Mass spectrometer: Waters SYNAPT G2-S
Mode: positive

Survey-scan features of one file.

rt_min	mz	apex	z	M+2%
7.39	292.102	1.7e3	-	-
7.39	171.112	9.1e2	-	-
7.39	408.147	8.6e2	-	-
7.39	167.034	7.8e2	-	-
7.39	147.113	6.8e2	-	-
7.39	267.561	6.7e2	-	-
7.39	196.060	5.6e2	-	-
7.41	299.149	1.1e3	-	-
7.41	197.044	7.9e2	-	-
7.41	197.081	6.1e2	-	-
7.41	121.028	6.0e2	-	-
7.41	459.196	5.2e2	-	-
7.41	137.059	5.2e2	-	-
7.41	314.158	5.1e2	-	-
7.43	393.167	2.1e3	-	-
7.43	343.156	1.3e3	-	-
7.43	267.715	8.9e2	-	-
7.43	190.016	7.2e2	-	-
7.43	208.027	7.0e2	-	-
7.43	408.151	5.6e2	-	-
7.44	626.311	1.2e3	1	-
7.44	183.084	1.2e3	-	-
7.44	377.144	1.1e3	-	-
7.44	239.138	9.3e2	-	-
7.44	110.096	6.3e2	-	-
7.44	221.130	5.8e2	-	-
7.44	367.109	4.8e2	-	-
7.46	267.643	9.5e2	-	-
7.46	267.623	9.0e2	-	-
7.46	267.670	8.9e2	-	-
7.46	314.122	7.3e2	-	-
7.46	267.574	6.9e2	-	-
7.46	267.436	5.8e2	-	-
7.46	162.091	5.6e2	-	-
7.48	249.123	2.6e3	1	-
7.48	154.086	1.9e3	-	-
7.48	267.711	1.5e3	-	-
7.48	267.665	1.3e3	-	-
7.48	179.118	1.3e3	1	-
7.48	289.115	1.3e3	-	-
7.48	180.101	1.1e3	1	-
7.48	128.107	9.1e2	-	-
7.48	267.652	8.6e2	-	-
7.48	164.107	7.8e2	-	-
7.48	267.544	7.0e2	-	-
7.48	275.093	6.3e2	-	-
7.48	267.498	5.0e2	-	-
7.48	205.133	4.8e2	-	-
7.50	305.089	1.3e3	-	-
7.50	267.632	8.4e2	-	-
7.50	812.439	8.0e2	-	-
7.50	267.412	6.6e2	3	-
7.50	267.679	6.1e2	-	-
7.50	267.600	5.9e2	-	-
7.50	596.301	5.1e2	-	-
7.50	267.455	5.1e2	-	-
7.50	267.581	4.7e2	-	-
7.51	267.592	6.6e2	-	-
7.53	442.097	9.5e2	-	-
7.53	192.032	6.3e2	-	-
7.56	327.154	2.0e3	1	-
7.56	707.220	1.8e3	-	-
7.56	336.107	1.3e3	1	-
7.56	486.498	8.7e2	-	-
7.56	177.102	8.0e2	-	-
7.56	357.211	7.0e2	-	-
7.56	168.029	7.0e2	-	-
7.58	160.076	1.3e3	-	-
7.58	185.056	1.1e3	-	-
7.58	343.123	1.0e3	1	-
7.58	174.077	9.6e2	-	-
7.58	128.070	8.6e2	-	-
7.58	159.076	5.6e2	-	-
7.58	127.039	5.6e2	-	-
7.58	240.133	4.9e2	-	-
7.58	309.142	4.8e2	-	-
7.58	240.170	4.7e2	-	-
7.59	296.160	2.7e3	1	-
7.59	208.027	1.6e3	-	-
7.59	304.150	1.2e3	1	-
7.59	190.017	1.1e3	-	-
7.59	276.118	1.1e3	-	-
7.59	138.973	9.9e2	-	-
7.59	313.139	5.6e2	-	-
7.59	379.149	5.6e2	-	-
7.59	340.156	5.5e2	-	-
7.59	706.398	4.9e2	-	-
7.59	358.185	4.7e2	-	-
7.61	170.092	2.7e3	1	-
7.61	124.087	2.3e3	1	-
7.61	262.103	1.7e3	-	-
7.61	256.118	1.3e3	-	-
7.61	213.123	1.2e3	-	-
7.61	234.097	1.0e3	-	-
7.61	212.092	8.8e2	-	-
7.61	258.098	8.0e2	-	-
7.61	370.147	6.9e2	-	-
7.61	239.105	5.9e2	-	-
7.61	386.165	5.4e2	-	-
7.61	285.143	4.9e2	-	-
7.61	125.059	4.9e2	-	-
7.61	326.132	4.8e2	-	-
7.63	357.165	2.6e3	1	-
7.63	301.139	1.3e3	-	-
7.63	306.153	1.1e3	-	-
7.63	383.202	9.2e2	-	-
7.63	264.120	8.3e2	-	-
7.63	198.076	7.2e2	-	-
7.63	298.098	7.2e2	-	-
7.63	232.118	6.9e2	-	-
7.63	265.083	6.1e2	-	-
7.63	314.160	5.9e2	-	-
7.63	216.086	5.5e2	-	-
7.63	206.044	5.5e2	-	-
7.63	451.121	5.4e2	-	-
7.63	339.154	5.4e2	-	-
7.64	132.065	2.6e3	-	-
7.64	190.107	1.4e3	-	-
7.64	283.128	1.4e3	-	-
7.64	215.139	1.1e3	-	-
7.64	268.118	1.0e3	-	-
7.64	211.057	1.0e3	-	-
7.64	216.099	6.9e2	-	-
7.64	341.135	6.4e2	-	-
7.64	203.102	5.1e2	-	-
7.64	257.114	4.8e2	-	-
7.66	275.159	2.0e3	1	-
7.66	261.108	1.7e3	-	-
7.66	585.285	8.0e2	-	-
7.66	114.066	7.4e2	-	-
7.66	224.092	6.1e2	-	-
7.66	166.097	5.8e2	-	-
7.68	679.384	2.7e3	2	-
7.68	261.144	1.9e3	1	-
7.68	340.062	1.5e3	1	-
7.68	295.128	1.3e3	1	-
7.68	340.151	5.6e2	-	-
7.68	217.130	5.1e2	-	-
7.68	362.145	4.7e2	-	-
7.70	313.051	1.5e3	-	-
7.70	160.133	7.1e2	-	-
7.70	336.164	6.6e2	-	-
7.70	259.140	5.4e2	-	-
7.70	370.071	5.3e2	-	-
7.70	241.030	4.8e2	-	-
7.71	168.065	1.7e3	-	-
7.71	101.059	1.7e3	-	-
7.71	247.129	8.1e2	-	-
7.73	360.201	1.5e3	1	-
7.73	812.441	9.8e2	-	-
7.73	322.149	6.7e2	-	-
7.73	233.114	5.2e2	-	-
7.75	316.051	9.2e2	-	-
7.75	380.153	6.7e2	-	-
7.75	276.107	6.4e2	-	-
7.75	227.091	6.1e2	-	-
7.76	362.216	1.4e3	-	-
7.76	269.148	9.9e2	-	-
7.76	299.123	6.9e2	-	-
7.76	252.021	5.7e2	-	-
7.76	158.081	4.8e2	-	-
7.78	271.129	1.5e3	-	-
7.78	311.122	1.4e3	-	-
7.78	184.096	1.0e3	-	-
7.78	244.129	7.8e2	-	-
7.78	232.165	5.6e2	-	-
7.78	339.092	4.7e2	-	-
7.80	384.187	8.6e2	-	-
7.80	224.103	7.5e2	-	-
7.80	216.098	6.6e2	-	-
7.80	835.241	5.9e2	-	-
7.80	321.081	4.9e2	-	-
7.83	340.062	2.2e3	-	-
7.83	212.091	9.3e2	-	-
7.83	211.058	7.9e2	-	-
7.83	325.137	5.9e2	-	-
7.83	362.174	5.4e2	-	-
7.83	300.152	5.3e2	-	-
7.83	246.109	5.3e2	-	-
7.83	149.059	4.8e2	-	-
7.86	404.057	1.7e3	-	-
7.86	420.032	1.5e3	-	-
7.86	160.039	1.2e3	-	-
7.86	201.066	9.2e2	-	-
7.86	366.062	6.7e2	-	-
7.86	315.154	6.2e2	-	-
7.86	253.118	5.0e2	-	-
7.86	243.133	4.9e2	-	-
7.88	261.144	2.3e3	-	-
7.88	162.022	2.1e3	-	-
7.88	178.050	1.6e3	-	-
7.88	176.092	1.2e3	-	-
7.88	237.036	9.3e2	-	-
7.88	260.112	7.1e2	-	-
7.88	132.044	6.8e2	-	-
7.88	164.037	6.3e2	-	-
7.88	275.123	5.3e2	-	-
7.88	241.031	5.1e2	-	-
7.90	356.181	1.7e3	1	-
7.90	357.072	8.6e2	-	-
